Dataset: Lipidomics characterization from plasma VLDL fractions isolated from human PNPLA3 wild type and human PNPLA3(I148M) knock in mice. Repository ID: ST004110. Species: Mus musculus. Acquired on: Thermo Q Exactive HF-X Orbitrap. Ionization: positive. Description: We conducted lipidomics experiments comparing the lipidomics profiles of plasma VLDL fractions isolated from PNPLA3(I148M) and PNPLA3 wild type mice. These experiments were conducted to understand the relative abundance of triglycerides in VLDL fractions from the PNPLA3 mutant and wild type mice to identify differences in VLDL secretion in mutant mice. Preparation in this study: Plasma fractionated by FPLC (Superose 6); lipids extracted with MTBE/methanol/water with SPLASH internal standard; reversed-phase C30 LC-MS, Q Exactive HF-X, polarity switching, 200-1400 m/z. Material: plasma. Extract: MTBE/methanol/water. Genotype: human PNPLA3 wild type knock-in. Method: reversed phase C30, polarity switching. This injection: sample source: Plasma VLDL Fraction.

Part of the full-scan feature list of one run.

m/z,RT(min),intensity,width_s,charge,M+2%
817.068,13.96,3.7e5,11,-,-
288.253,13.96,3.2e5,53,-,-
719.651,13.96,2.6e5,7,-,-
796.078,13.96,2.6e5,8,-,-
809.085,13.98,1.1e6,8,-,-
540.447,13.98,5.0e5,104,-,-
820.078,13.98,4.5e5,6,2,-
231.145,13.98,3.2e5,67,-,-
423.345,13.99,2.4e5,35,-,-
816.566,14.01,3.2e5,10,-,-
918.608,14.01,3.0e5,5,-,-
399.770,14.02,4.2e5,9,-,-
224.947,14.02,3.8e5,6,-,-
700.607,14.02,3.2e5,69,-,-
761.761,14.02,2.9e5,7,-,-
760.458,14.04,7.4e5,9,-,-
644.495,14.04,4.2e5,64,-,-
761.213,14.04,4.0e5,8,-,-
761.984,14.04,3.6e5,10,-,-
457.799,14.04,3.3e5,8,-,-
798.541,14.05,1.1e6,10,1,-
1151.365,14.05,6.5e5,9,2,-
850.556,14.05,6.3e5,17,1,-
1162.358,14.05,5.2e5,8,2,-
844.538,14.05,4.9e5,13,-,-
898.626,14.05,4.5e5,11,-,-
1159.852,14.05,4.0e5,8,-,-
759.819,14.05,3.3e5,7,-,-
804.623,14.06,9.0e5,11,1,-
779.560,14.06,7.6e5,9,2,-
773.081,14.06,5.6e5,10,-,-
752.560,14.06,4.1e5,10,-,-
918.548,14.06,4.1e5,21,1,-
761.372,14.06,3.2e5,5,-,-
814.055,14.06,3.1e5,10,-,-
845.652,14.06,2.6e5,10,-,-
363.310,14.06,2.3e5,11,-,-
691.599,14.06,1.9e5,6,-,-
388.254,14.08,1.9e5,10,-,-
367.325,14.09,3.3e5,27,-,-
